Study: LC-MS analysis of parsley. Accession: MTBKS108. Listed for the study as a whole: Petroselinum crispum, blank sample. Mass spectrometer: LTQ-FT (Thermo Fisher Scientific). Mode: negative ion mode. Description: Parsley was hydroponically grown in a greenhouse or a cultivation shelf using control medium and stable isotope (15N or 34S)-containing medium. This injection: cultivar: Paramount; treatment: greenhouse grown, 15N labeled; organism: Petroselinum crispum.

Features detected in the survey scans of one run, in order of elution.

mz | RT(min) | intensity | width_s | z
665.3030 | 37.16 | 1.8e4 | 13 | -
293.1246 | 37.20 | 6.0e4 | 19 | 1
965.7580 | 37.20 | 3.7e4 | 11 | -
1285.8433 | 37.20 | 3.0e4 | 9 | -
451.2192 | 37.20 | 1.8e4 | 13 | -
1122.2873 | 37.20 | 1.7e4 | 6 | -
1127.3357 | 37.23 | 6.6e4 | 11 | 1
933.2887 | 37.23 | 6.3e4 | 11 | 1
445.1720 | 37.23 | 2.6e4 | 15 | -
802.2070 | 37.23 | 2.6e4 | 11 | -
497.1517 | 37.23 | 1.9e4 | 21 | -
703.1484 | 37.23 | 1.8e4 | 11 | -
1123.3725 | 37.27 | 5.7e4 | 15 | 1
339.1665 | 37.27 | 4.1e4 | 17 | 1
373.1502 | 37.27 | 3.7e4 | 9 | -
959.2389 | 37.27 | 2.6e4 | 9 | -
979.3300 | 37.27 | 2.5e4 | 11 | 1
1137.3522 | 37.27 | 1.8e4 | 13 | -
533.1776 | 37.27 | 1.8e4 | 15 | 1
857.1997 | 37.31 | 9.1e4 | 13 | 1
1147.3737 | 37.31 | 3.2e4 | 13 | 1
847.3371 | 37.31 | 2.8e4 | 11 | 1
817.2048 | 37.31 | 2.5e4 | 13 | 1
539.2350 | 37.34 | 3.9e4 | 11 | 1
653.2451 | 37.34 | 3.8e4 | 13 | 1
945.4184 | 37.34 | 2.7e4 | 15 | 1
297.0476 | 37.34 | 2.6e4 | 42 | -
361.1509 | 37.34 | 2.5e4 | 17 | 1
771.1989 | 37.34 | 2.5e4 | 17 | 1
1013.3149 | 37.34 | 2.3e4 | 10 | 1
525.2194 | 37.37 | 8.7e4 | 13 | 1
517.1567 | 37.37 | 4.6e4 | 40 | -
391.1614 | 37.37 | 3.4e4 | 26 | 1
563.1623 | 37.37 | 2.4e4 | 34 | 1
437.2033 | 37.37 | 2.2e4 | 15 | 1
479.2137 | 37.41 | 3.7e4 | 13 | 1
547.1674 | 37.41 | 2.7e4 | 46 | 1
593.1331 | 37.44 | 2.4e4 | 18 | -
1101.3667 | 37.44 | 2.0e4 | 34 | 1
527.2353 | 37.48 | 2.3e4 | 20 | 1
389.1821 | 37.48 | 2.2e4 | 25 | 1
577.1781 | 37.52 | 8.2e4 | 18 | 1
759.3082 | 37.52 | 2.9e4 | 20 | 1
433.1719 | 37.52 | 2.7e4 | 27 | 1
1379.3546 | 37.52 | 2.3e4 | 12 | 1
727.3026 | 37.52 | 2.2e4 | 14 | 1
473.1093 | 37.52 | 2.2e4 | 16 | 1
895.3836 | 37.52 | 2.1e4 | 42 | 1
581.6192 | 37.52 | 2.0e4 | 14 | -
526.2297 | 37.52 | 2.0e4 | 14 | -
650.0423 | 37.52 | 1.8e4 | 14 | -
605.1729 | 37.52 | 1.8e4 | 23 | 1
515.1411 | 37.52 | 1.8e4 | 20 | 1
487.1462 | 37.56 | 3.3e4 | 22 | 1
413.1093 | 37.56 | 2.7e4 | 20 | -
665.3240 | 37.56 | 2.6e4 | 14 | 1
526.2131 | 37.56 | 2.4e4 | 18 | -
993.3825 | 37.60 | 6.3e4 | 19 | 1
1233.3158 | 37.60 | 4.1e4 | 22 | 1
579.2665 | 37.60 | 3.0e4 | 16 | 1
581.6017 | 37.60 | 2.4e4 | 21 | -
613.9134 | 37.60 | 2.0e4 | 18 | -
552.5234 | 37.60 | 1.8e4 | 18 | -
1381.2581 | 37.60 | 1.6e4 | 21 | -
1019.3038 | 37.64 | 2.1e4 | 9 | 1
863.3194 | 37.68 | 7.7e4 | 17 | 1
533.1518 | 37.68 | 4.8e4 | 28 | 1
887.2097 | 37.68 | 3.8e4 | 23 | -
755.1828 | 37.68 | 3.2e4 | 12 | 1
1071.3198 | 37.68 | 2.9e4 | 14 | 1
679.2823 | 37.68 | 1.6e4 | 81 | 1
695.1465 | 37.72 | 9.2e4 | 16 | 1
857.3094 | 37.72 | 2.9e4 | 14 | 1
477.1041 | 37.72 | 2.1e4 | 12 | -
263.0928 | 37.72 | 1.9e4 | 16 | -
651.1566 | 37.72 | 1.8e4 | 16 | 1
511.2037 | 37.72 | 1.7e4 | 19 | 1
471.1512 | 37.76 | 5.4e4 | 14 | 1
951.4072 | 37.76 | 3.9e4 | 16 | 1
609.2040 | 37.76 | 3.6e4 | 21 | 1
811.3243 | 37.76 | 1.8e4 | 26 | 1
933.3608 | 37.76 | 1.8e4 | 16 | 1
869.3665 | 37.76 | 1.6e4 | 16 | 1
543.1574 | 37.79 | 5.0e4 | 14 | 1
377.1820 | 37.79 | 2.7e4 | 18 | -
563.1985 | 37.79 | 2.4e4 | 14 | 1
815.2981 | 37.79 | 2.0e4 | 20 | 1
711.3081 | 37.83 | 7.5e4 | 11 | 1
483.2087 | 37.83 | 4.0e4 | 22 | 1
665.3027 | 37.83 | 3.1e4 | 13 | 1
437.2032 | 37.83 | 2.8e4 | 15 | 1
969.4180 | 37.87 | 5.9e4 | 24 | 1
405.1770 | 37.87 | 2.3e4 | 13 | 1
595.1667 | 37.87 | 2.0e4 | 12 | 1
579.2299 | 37.91 | 4.0e4 | 15 | 1
637.2719 | 37.91 | 1.8e4 | 21 | -
535.2401 | 37.91 | 1.7e4 | 12 | -
495.2084 | 37.93 | 1.8e4 | 19 | 1
473.1669 | 37.93 | 1.6e4 | 15 | 1
553.1933 | 37.93 | 1.6e4 | 24 | 1
563.2349 | 37.97 | 4.0e4 | 17 | -
433.2083 | 37.97 | 3.8e4 | 24 | -
833.3085 | 37.97 | 3.8e4 | 25 | 1
1027.4596 | 37.97 | 3.5e4 | 26 | 1
607.2641 | 37.97 | 3.4e4 | 12 | -
561.2587 | 37.97 | 3.2e4 | 12 | -
897.3973 | 37.97 | 2.4e4 | 17 | 1
435.1877 | 37.97 | 2.1e4 | 19 | -
391.1977 | 37.97 | 1.9e4 | 14 | -
725.2149 | 37.97 | 1.7e4 | 12 | -
679.2095 | 38.00 | 2.8e4 | 14 | 1
519.1724 | 38.00 | 2.8e4 | 21 | 1
581.6235 | 38.00 | 2.5e4 | 19 | -
526.2311 | 38.00 | 2.3e4 | 24 | -
650.0482 | 38.00 | 2.2e4 | 17 | -
613.9351 | 38.00 | 2.0e4 | 19 | -
695.3132 | 38.00 | 1.8e4 | 21 | -
885.3603 | 38.00 | 1.7e4 | 17 | 1
736.7172 | 38.00 | 1.7e4 | 24 | -
955.4386 | 38.00 | 1.7e4 | 17 | 1
480.4731 | 38.00 | 1.7e4 | 15 | -
552.5425 | 38.00 | 1.7e4 | 14 | -
587.1256 | 38.00 | 1.6e4 | 23 | -
837.3396 | 38.04 | 9.3e4 | 15 | 1
269.1034 | 38.04 | 9.2e4 | 9 | 1
835.3241 | 38.04 | 5.8e4 | 18 | 1
799.2093 | 38.04 | 4.2e4 | 11 | 1
791.2433 | 38.04 | 2.6e4 | 13 | 1
385.1144 | 38.04 | 2.2e4 | 27 | -
480.4476 | 38.04 | 1.8e4 | 9 | -
907.3449 | 38.08 | 6.1e4 | 19 | 1
577.2143 | 38.08 | 4.5e4 | 15 | 1
581.6118 | 38.08 | 3.7e4 | 17 | -
650.0381 | 38.08 | 3.3e4 | 16 | -
401.1374 | 38.08 | 2.8e4 | 17 | 1
552.5335 | 38.08 | 2.3e4 | 11 | -
447.1420 | 38.08 | 2.2e4 | 17 | 1
921.3965 | 38.08 | 1.9e4 | 13 | -
555.2219 | 38.08 | 1.7e4 | 19 | -
803.2975 | 38.11 | 5.2e4 | 15 | 1
875.3536 | 38.11 | 4.6e4 | 17 | 1
889.2975 | 38.11 | 3.9e4 | 16 | 1
355.1038 | 38.11 | 3.6e4 | 19 | -
437.1224 | 38.11 | 3.4e4 | 21 | 1
526.2221 | 38.11 | 3.4e4 | 17 | -
729.2609 | 38.11 | 2.7e4 | 15 | 1
465.1383 | 38.11 | 2.5e4 | 13 | -
1251.4576 | 38.11 | 2.3e4 | 13 | 1
856.2086 | 38.11 | 2.0e4 | 13 | 1
905.3286 | 38.11 | 1.7e4 | 19 | 1
1159.4086 | 38.15 | 3.3e4 | 15 | 1
613.9236 | 38.15 | 2.7e4 | 17 | -
690.6578 | 38.15 | 2.4e4 | 21 | -
593.2089 | 38.15 | 2.3e4 | 27 | 1
464.1412 | 38.15 | 2.2e4 | 19 | 1
1381.2779 | 38.15 | 2.2e4 | 15 | -
499.1227 | 38.15 | 1.9e4 | 19 | -
850.0357 | 38.15 | 1.7e4 | 17 | -
480.4570 | 38.15 | 1.7e4 | 19 | -
883.4175 | 38.19 | 3.5e4 | 11 | -
650.0291 | 38.19 | 3.2e4 | 17 | -
579.2664 | 38.19 | 2.9e4 | 13 | -
480.4633 | 38.19 | 2.7e4 | 21 | -
736.6975 | 38.19 | 2.2e4 | 17 | -
539.2351 | 38.19 | 2.1e4 | 15 | -
887.3764 | 38.19 | 1.7e4 | 27 | -
747.2354 | 38.19 | 1.7e4 | 13 | -
911.3770 | 38.23 | 8.5e4 | 17 | 1
481.2659 | 38.23 | 4.2e4 | 13 | 1
613.2355 | 38.23 | 4.0e4 | 17 | 1
985.3568 | 38.23 | 3.1e4 | 15 | 1
907.3087 | 38.23 | 3.1e4 | 13 | 1
401.1393 | 38.23 | 2.1e4 | 10 | -
371.1715 | 38.23 | 2.0e4 | 18 | -
839.3187 | 38.23 | 1.9e4 | 17 | 1
1215.3977 | 38.26 | 8.0e4 | 12 | 1
1231.3730 | 38.26 | 4.3e4 | 10 | 1
763.2487 | 38.26 | 4.2e4 | 12 | 1
526.2102 | 38.26 | 3.3e4 | 27 | 1
581.5961 | 38.26 | 3.2e4 | 30 | -
650.0181 | 38.26 | 2.8e4 | 10 | -
613.9107 | 38.26 | 2.6e4 | 19 | 3
855.3876 | 38.26 | 2.1e4 | 16 | -
715.2407 | 38.26 | 2.1e4 | 12 | 1
896.2225 | 38.26 | 2.1e4 | 8 | 2
736.6845 | 38.26 | 2.0e4 | 16 | -
552.5183 | 38.26 | 1.9e4 | 12 | -
1105.0044 | 38.26 | 1.7e4 | 14 | -
355.0992 | 38.29 | 6.9e4 | 14 | 1
1051.2542 | 38.29 | 4.8e4 | 10 | -
861.3033 | 38.29 | 3.7e4 | 14 | 1
1157.3581 | 38.29 | 3.5e4 | 14 | 1
1043.2244 | 38.29 | 3.1e4 | 10 | 2
879.3862 | 38.29 | 1.9e4 | 16 | 1
911.3046 | 38.29 | 1.8e4 | 10 | 1
325.0930 | 38.32 | 7.5e4 | 6 | -
1233.3518 | 38.32 | 6.3e4 | 12 | 1
695.6479 | 38.32 | 5.6e4 | 10 | 1
335.1351 | 38.32 | 4.6e4 | 18 | -
489.1043 | 38.32 | 4.3e4 | 14 | 1
